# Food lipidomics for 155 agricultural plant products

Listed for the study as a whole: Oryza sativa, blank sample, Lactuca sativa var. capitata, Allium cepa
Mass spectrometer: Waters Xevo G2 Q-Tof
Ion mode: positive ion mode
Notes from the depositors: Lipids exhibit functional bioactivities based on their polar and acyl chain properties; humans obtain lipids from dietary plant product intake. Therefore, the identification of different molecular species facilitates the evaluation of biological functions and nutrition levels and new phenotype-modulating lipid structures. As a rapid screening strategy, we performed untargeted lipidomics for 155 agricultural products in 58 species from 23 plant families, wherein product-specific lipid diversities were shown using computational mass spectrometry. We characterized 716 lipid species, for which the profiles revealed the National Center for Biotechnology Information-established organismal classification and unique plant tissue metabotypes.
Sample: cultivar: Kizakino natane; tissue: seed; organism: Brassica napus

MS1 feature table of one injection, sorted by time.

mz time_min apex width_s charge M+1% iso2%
842.634 4.29 1.1e4 6 1 41 8
746.562 4.29 2.6e3 7 1 46 -
822.539 4.29 2.4e3 8 1 38 -
716.518 4.32 2.2e4 6 1 44 -
706.532 4.36 2.6e3 6 - - -
742.534 4.38 8.6e4 5 1 49 12
772.580 4.38 6.4e3 6 1 44 13
764.517 4.38 4.6e3 6 1 44 -
509.502 4.39 4.2e3 4 1 44 -
413.375 4.39 3.6e3 4 - - -
734.562 4.39 3.3e3 5 1 32 -
732.552 4.44 8.5e3 6 1 45 -
630.509 4.44 5.6e3 7 1 43 -
397.382 4.46 4.1e3 4 - - -
760.581 4.47 2.6e5 5 1 47 14
942.732 4.47 2.2e3 12 - - -
748.584 4.47 1.8e3 5 - - -
430.379 4.49 1.5e4 5 1 31 -
429.371 4.49 1.0e4 4 - - -
782.563 4.49 6.3e3 6 - - -
818.634 4.49 2.8e3 4 - - -
786.597 4.55 1.0e6 7 1 48 14
808.578 4.55 1.1e4 7 1 46 17
844.648 4.55 9.7e3 7 1 46 12
798.598 4.55 2.8e3 8 - - -
824.547 4.55 2.1e3 8 - - -
718.536 4.57 1.7e4 6 - - -
606.508 4.64 4.5e3 6 1 38 11
744.551 4.65 4.3e4 4 1 44 15
942.735 4.65 5.8e3 4 - - -
944.746 4.65 3.9e3 10 1 57 -
812.612 4.67 4.2e3 6 1 44 -
766.530 4.67 3.4e3 4 1 40 -
279.228 4.67 1.9e3 6 - - -
512.482 4.68 2.3e3 4 - - -
632.522 4.70 2.6e4 9 - - -
188.956 4.75 1.9e3 12 - - -
637.475 4.76 2.6e3 8 1 44 10
633.525 4.77 1.1e4 9 1 26 -
943.737 4.81 2.0e3 7 - - -
537.533 4.82 6.1e4 5 1 38 -
595.586 4.82 6.4e3 4 1 38 -
251.186 4.86 1.9e3 45 1 13 -
170.130 4.87 3.5e3 172 - - -
918.735 4.89 1.9e3 7 1 64 -
788.611 4.93 1.2e4 6 1 51 14
608.523 4.93 7.3e3 9 1 49 12
944.751 4.94 5.8e3 6 1 71 -
816.653 4.96 3.0e3 5 - - -
279.233 4.98 3.4e3 3 1 22 -
842.668 4.99 4.2e3 4 - - -
814.632 5.00 3.1e3 7 - - -
648.554 5.01 3.0e3 10 - - -
617.508 5.01 2.5e3 4 - - -
655.467 5.02 4.4e3 10 1 39 -
675.565 5.02 3.6e3 4 - - -
640.498 5.04 4.2e3 10 - - -
634.539 5.08 9.9e4 9 1 45 -
639.493 5.08 1.1e4 9 - - -
599.503 5.08 6.6e3 6 1 45 10
675.557 5.08 6.0e3 7 1 37 -
617.513 5.08 5.7e3 6 1 39 -
674.532 5.09 5.2e3 5 - - -
924.727 5.09 3.7e3 7 - - -
946.758 5.09 2.2e3 5 - - -
926.731 5.10 2.0e3 8 - - -
420.318 5.17 2.1e3 54 - - -
584.524 5.17 2.0e3 10 - - -
945.753 5.18 2.2e3 4 - - -
188.959 5.18 2.2e3 68 - - -
942.735 5.20 2.0e3 11 - - -
680.477 5.21 3.1e4 5 1 48 11
663.451 5.21 3.0e4 5 1 51 14
721.504 5.21 7.3e3 5 1 51 10
694.493 5.23 1.9e3 6 - - -
615.493 5.25 3.4e3 6 1 38 8
610.539 5.27 2.0e4 11 1 52 13
565.565 5.31 4.9e4 7 1 41 9
575.504 5.31 3.2e3 4 1 50 -
636.554 5.34 1.7e5 10 1 45 12
927.734 5.34 4.4e3 14 - - -
601.516 5.38 1.4e4 9 - - -
657.484 5.38 5.5e3 10 - - -
651.578 5.38 1.9e3 5 - - -
641.510 5.40 1.2e4 10 1 47 12
677.565 5.40 1.1e4 6 - - -
926.741 5.40 8.0e3 12 - - -
650.562 5.40 3.8e3 13 - - -
620.527 5.40 3.2e3 8 - - -
603.517 5.40 1.9e3 10 - - -
676.550 5.42 1.6e4 7 - - -
844.684 5.46 4.0e3 6 1 49 13
580.544 5.47 1.0e4 5 1 45 12
946.768 5.49 4.5e3 12 - - -
924.725 5.49 1.1e4 6 1 64 -
586.540 5.50 2.0e3 7 - - -
947.766 5.51 2.4e3 5 - - -
392.283 5.52 2.3e3 4 - - -
945.753 5.52 2.2e3 2 - - -
947.776 5.53 1.9e3 2 - - -
902.741 5.54 5.4e3 6 1 55 -
420.323 5.55 1.9e3 8 - - -
612.554 5.58 3.0e4 9 1 42 10
617.511 5.58 4.5e3 7 1 35 -
392.290 5.58 2.2e3 5 - - -
969.782 5.59 2.0e3 7 1 44 -
929.759 5.61 9.1e3 8 1 35 14
668.612 5.63 2.8e3 6 1 59 -
948.782 5.65 3.2e3 20 1 56 60
784.651 5.65 2.4e3 8 1 51 -
686.606 5.65 2.1e3 6 - - -
577.518 5.66 6.1e3 6 1 46 -
339.287 5.66 5.4e3 9 - - -
653.581 5.66 3.0e3 12 1 26 -
638.569 5.68 2.2e5 10 1 44 12
784.674 5.68 2.1e3 7 - - -
920.736 5.68 1.9e3 5 1 40 -
652.583 5.70 3.6e3 12 - - -
643.526 5.72 1.3e4 10 1 41 -
621.541 5.72 6.9e3 12 - - -
659.498 5.72 4.4e3 10 1 44 17
782.648 5.72 4.4e3 9 - - -
901.727 5.72 3.8e3 13 - - -
947.763 5.72 2.4e3 14 - - -
603.533 5.74 3.5e4 6 1 34 11
678.564 5.74 3.4e4 6 - - -
900.729 5.74 7.5e3 13 1 56 -
627.550 5.74 2.0e3 14 - - -
808.662 5.77 5.7e3 7 1 44 -
930.785 5.77 3.6e3 12 - - -
926.739 5.80 2.5e4 10 1 66 -
931.682 5.80 1.9e3 11 - - -
593.596 5.82 1.1e4 5 1 44 -
967.768 5.82 2.3e3 7 1 49 -
947.775 5.82 1.9e3 18 - - -
942.746 5.84 2.7e3 11 1 77 -
170.129 5.85 3.7e3 189 - - -
664.588 5.86 4.6e3 10 - - -
924.749 5.86 2.7e3 3 - - -
907.686 5.86 1.9e3 9 1 47 -
188.958 5.87 2.2e3 17 - - -
932.771 5.88 2.1e3 2 - - -
419.314 5.88 6.2e3 157 - - -
682.631 5.89 5.2e3 6 1 58 17
942.765 5.89 2.2e3 4 - - -
969.774 5.90 2.5e3 7 - - -
928.756 5.91 3.7e4 8 1 64 -
950.796 5.91 4.4e3 7 1 48 21
931.769 5.91 4.0e3 20 - - -
951.818 5.91 2.1e3 6 - - -
934.710 5.91 1.9e3 4 1 86 -
969.787 5.93 2.6e3 4 1 62 -
949.785 5.95 2.1e3 4 - - -
902.740 5.97 8.9e3 18 1 59 -
878.732 6.00 2.0e3 7 1 66 21
190.958 6.03 1.9e3 116 - - -
933.714 6.04 2.7e3 18 - - -
934.705 6.07 2.2e3 6 - - -
517.294 6.08 9.0e3 8 1 34 101
784.654 6.08 2.4e3 7 1 49 -
766.650 6.09 3.2e3 7 - - -
641.586 6.09 2.4e3 10 - - -
969.768 6.09 2.0e3 7 - - -
680.579 6.11 4.1e4 6 1 49 11
908.728 6.11 9.9e3 7 1 82 -
944.754 6.11 4.3e3 8 1 68 -
721.605 6.11 2.5e3 6 1 69 20
758.221 6.11 1.9e3 4 - - -
904.755 6.15 1.7e4 16 1 63 18
792.670 6.16 6.5e3 6 1 53 -
640.585 6.16 6.0e3 9 - - -
946.804 6.16 2.3e3 5 - - -
926.741 6.18 4.0e3 6 1 54 -
856.703 6.18 2.4e3 8 1 64 -
971.796 6.21 3.7e3 8 1 82 -
945.784 6.21 2.2e3 15 - - -
951.693 6.21 2.0e3 5 - - -
930.772 6.22 5.8e4 7 1 66 -
666.603 6.22 6.9e3 9 1 50 -
935.725 6.22 5.0e3 7 - - -
878.731 6.22 2.1e3 9 - - -
935.756 6.23 3.0e3 9 - - -
951.710 6.23 2.0e3 6 - - -
818.683 6.25 3.1e3 6 1 48 -
936.734 6.25 2.7e3 7 1 52 16
906.718 6.28 1.4e4 5 1 38 21
858.712 6.28 2.3e3 10 1 54 -
399.344 6.28 2.0e3 44 - - -
420.318 6.35 1.9e3 95 - - -
884.728 6.37 6.3e3 12 1 73 -
149.932 6.37 2.7e3 174 - - -
920.753 6.37 1.9e3 13 1 75 -
880.756 6.38 4.0e3 6 1 60 -
902.736 6.39 2.1e3 16 - - -
915.705 6.41 2.4e3 11 1 59 -
875.713 6.41 2.0e3 11 - - -
910.742 6.43 4.0e4 9 1 70 -
832.698 6.43 4.3e3 8 1 66 -
952.780 6.43 2.4e3 8 - - -
946.767 6.45 6.8e3 9 1 77 -
147.929 6.45 2.8e3 4 - - -
726.633 6.45 2.3e3 9 1 59 18
906.771 6.46 2.7e4 7 1 60 -
928.755 6.46 7.7e3 8 1 69 -
951.750 6.46 2.9e3 6 - - -
854.722 6.48 1.9e3 5 1 39 -
858.711 6.50 4.0e3 7 1 75 -
948.765 6.50 2.2e3 7 - - -
932.784 6.53 8.2e4 8 1 63 22
882.716 6.53 7.2e3 10 1 58 -
937.741 6.53 6.9e3 8 1 59 24
973.813 6.53 4.4e3 4 1 65 22
953.711 6.53 2.8e3 8 - - -
860.728 6.55 6.0e3 10 1 46 24
908.728 6.59 5.6e4 5 1 61 -
949.759 6.59 5.5e3 9 1 55 -
188.959 6.62 2.1e3 57 - - -
570.519 6.64 2.4e3 6 - - -
886.743 6.65 2.0e4 14 1 52 -
927.774 6.65 2.4e3 12 - - -
570.527 6.67 2.1e3 9 - - -
953.776 6.68 4.1e3 11 1 93 -
874.737 6.68 2.1e3 6 1 59 -
904.758 6.71 4.5e3 6 1 50 -
877.726 6.71 4.5e3 11 1 79 26
935.800 6.71 2.9e3 5 - - -
912.759 6.72 7.3e4 11 1 64 -
926.760 6.72 2.0e3 16 - - -
917.716 6.73 5.4e3 11 1 74 -
953.785 6.73 4.9e3 9 - - -
926.773 6.74 3.0e3 15 - - -
919.734 6.77 2.4e3 7 1 35 -
958.797 6.77 1.9e3 20 1 63 -
930.773 6.79 8.6e3 11 1 63 -
908.791 6.79 4.4e3 8 1 73 -
919.722 6.81 2.0e3 9 - - -
884.728 6.83 3.1e4 10 1 64 -
888.760 6.86 3.1e4 13 1 63 -
893.717 6.86 3.4e3 12 - - -
925.761 6.86 3.3e3 10 - - -
853.722 6.86 2.0e3 10 1 74 -
917.805 6.86 1.9e3 6 - - -
862.743 6.88 7.5e3 9 1 70 -
910.746 6.91 1.8e5 7 1 64 21
951.775 6.91 1.5e4 7 1 68 26
934.803 6.91 5.0e3 7 1 73 -
931.677 6.91 2.6e3 7 - - -
924.762 6.91 2.1e3 7 - - -
938.788 6.91 1.9e3 9 - - -
915.780 6.93 6.6e4 14 - - -
920.732 6.93 3.9e3 14 - - -
960.832 6.93 2.1e3 12 - - -
879.741 6.96 7.1e3 12 1 66 32
903.771 6.98 2.0e3 18 - - -
914.777 7.01 1.0e5 14 - - -
860.730 7.01 8.7e3 9 1 67 -
919.734 7.01 7.2e3 11 - - -
955.803 7.01 6.5e3 11 1 69 -
863.697 7.01 2.9e3 6 - - -
936.819 7.03 7.5e3 13 1 53 -
935.714 7.03 1.9e3 22 - - -
927.756 7.05 2.3e3 3 - - -
907.777 7.07 2.3e3 7 - - -
858.751 7.10 4.6e3 9 - - -
886.746 7.13 8.9e4 7 1 62 -
932.790 7.13 8.9e3 4 1 61 -
927.775 7.13 8.3e3 11 1 57 -
864.759 7.13 7.3e3 11 1 69 29
895.731 7.13 4.5e3 13 1 51 -
942.806 7.13 4.5e3 12 1 74 -
931.801 7.13 3.3e3 6 - - -
724.654 7.13 2.1e3 8 1 58 -
890.777 7.15 4.4e4 9 1 62 -
855.741 7.15 3.8e3 8 1 53 -
900.772 7.15 2.1e3 14 - - -
912.762 7.18 3.3e5 7 1 62 -
953.788 7.18 2.4e4 7 1 66 28
918.714 7.18 4.4e3 8 - - -
926.779 7.18 3.2e3 7 - - -
916.793 7.21 1.4e5 12 1 70 -
881.754 7.21 1.3e4 9 1 58 -
921.755 7.21 6.6e3 13 1 76 -
958.822 7.21 4.5e3 15 - - -
933.691 7.21 4.0e3 8 - - -
912.578 7.21 2.0e3 8 - - -
1028.848 7.21 1.9e3 10 1 57 -
921.744 7.24 7.2e3 17 1 69 -
937.721 7.24 2.9e3 11 - - -
905.776 7.24 2.3e3 23 - - -
788.672 7.27 1.4e4 6 1 47 -
392.287 7.27 2.7e3 100 - - -
934.808 7.29 3.3e3 16 1 54 -
964.843 7.29 2.2e3 7 1 28 -
865.708 7.31 1.2e4 6 - - -
940.778 7.31 2.6e3 13 - - -
962.838 7.31 2.4e3 9 - - -
892.793 7.33 1.9e4 13 1 54 18
938.781 7.33 3.8e3 7 - - -
862.747 7.36 1.4e4 6 1 50 -
904.771 7.36 2.8e3 16 - - -
933.822 7.36 2.3e3 13 - - -
918.808 7.39 1.1e5 9 1 65 21
891.726 7.39 5.5e4 7 - - -
923.764 7.39 7.1e3 9 1 51 14
959.834 7.39 6.3e3 9 1 82 25
768.665 7.39 6.0e3 7 - - -
897.749 7.39 4.2e3 10 1 65 -
903.775 7.39 2.7e3 8 - - -
888.762 7.41 1.2e5 7 1 62 -
944.825 7.41 1.4e4 7 1 60 -
902.785 7.41 3.7e3 9 - - -
929.792 7.45 1.1e4 10 1 69 25
893.717 7.45 4.2e3 9 - - -
395.364 7.45 2.8e3 11 - - -
919.717 7.48 6.7e3 15 - - -
970.836 7.48 5.8e3 8 - - -
971.823 7.48 5.0e3 10 - - -
928.789 7.48 4.3e3 10 - - -
764.675 7.48 2.2e3 6 1 72 -
1030.854 7.48 2.1e3 11 1 77 34
914.778 7.50 4.3e5 8 1 63 23
955.805 7.50 2.9e4 10 1 66 27
935.708 7.50 4.4e3 8 - - -
936.724 7.53 2.1e3 15 1 74 -
790.690 7.55 2.3e4 6 1 57 -
840.707 7.55 8.5e3 10 1 72 16
982.272 7.55 1.9e3 6 - - -
940.795 7.58 1.1e4 7 1 55 -
866.721 7.60 7.5e4 8 1 61 21
871.678 7.60 4.1e3 8 - - -
943.814 7.62 3.3e3 30 - - -
864.763 7.62 2.4e3 10 1 67 -
188.958 7.62 1.9e3 73 - - -
892.735 7.68 4.3e5 8 1 63 22
933.762 7.68 2.3e4 8 1 75 -
946.838 7.68 2.2e4 9 1 68 22
891.782 7.68 1.0e4 15 - - -
816.705 7.68 8.7e3 11 1 64 18
897.689 7.68 8.6e3 10 1 57 -
913.663 7.68 3.5e3 9 - - -
1008.822 7.68 2.2e3 6 - - -
920.822 7.71 6.2e4 9 1 63 21
961.847 7.71 4.6e3 8 - - -
903.794 7.71 3.1e3 10 1 82 -
930.802 7.71 1.9e3 11 - - -
917.796 7.74 4.0e4 20 - - -
972.855 7.74 2.0e4 7 1 55 25
854.719 7.74 6.4e3 7 1 57 -
958.824 7.74 4.3e3 17 - - -
694.614 7.74 3.4e3 11 - - -
880.736 7.77 4.1e3 7 1 76 -
922.754 7.77 2.1e3 9 - - -
842.720 7.81 3.1e4 9 1 59 18
766.690 7.81 6.0e3 11 1 56 12
998.874 7.81 3.7e3 5 1 60 -
883.740 7.81 2.6e3 8 - - -
792.704 7.85 2.6e4 7 1 56 14
708.625 7.85 7.9e3 8 1 47 -
960.840 7.85 2.1e3 17 - - -
754.691 7.85 1.9e3 10 1 36 -
868.734 7.89 2.6e5 8 1 62 22
942.808 7.89 2.2e4 9 1 61 -
909.761 7.89 1.6e4 11 1 59 -
873.684 7.89 6.1e3 8 - - -
872.742 7.89 2.3e3 12 - - -
894.749 7.96 1.9e6 8 1 61 19
935.775 7.96 7.8e4 8 1 67 24
948.853 7.96 2.4e4 8 1 57 -
818.719 7.96 1.4e4 10 1 49 16
895.904 7.96 6.4e3 8 - - -
970.837 7.96 5.5e3 14 1 69 -
893.792 7.96 4.1e3 15 - - -
1010.831 7.96 4.0e3 8 1 84 16
985.621 7.96 3.9e3 13 - - -
983.619 7.96 3.4e3 8 - - -
915.663 7.96 2.3e3 16 - - -
918.805 7.99 3.9e4 15 1 61 -
974.866 7.99 2.5e4 8 1 65 23
899.709 7.99 9.4e3 10 1 52 -
908.763 7.99 6.1e3 8 - - -
959.834 7.99 4.5e3 10 - - -
964.797 7.99 2.5e3 10 - - -
916.682 7.99 2.4e3 10 - - -
919.805 8.03 1.8e4 19 - - -
856.732 8.03 1.6e4 8 1 53 -
921.803 8.03 2.0e3 8 - - -
882.744 8.06 1.8e4 7 1 67 24
880.711 8.06 1.7e4 7 1 59 -
921.752 8.06 4.6e3 10 - - -
121.123 8.06 2.1e3 134 - - -
844.735 8.09 8.3e4 8 1 57 17
1000.880 8.09 7.4e3 8 1 75 -
850.689 8.09 3.1e3 6 - - -
885.766 8.11 7.8e3 6 1 44 11
875.705 8.15 1.1e4 8 1 56 -
946.837 8.15 9.1e3 8 - - -
986.838 8.15 3.0e3 12 - - -
768.701 8.15 2.6e3 9 - - -
870.751 8.18 8.4e5 7 1 58 19
911.778 8.18 4.3e4 8 1 62 15
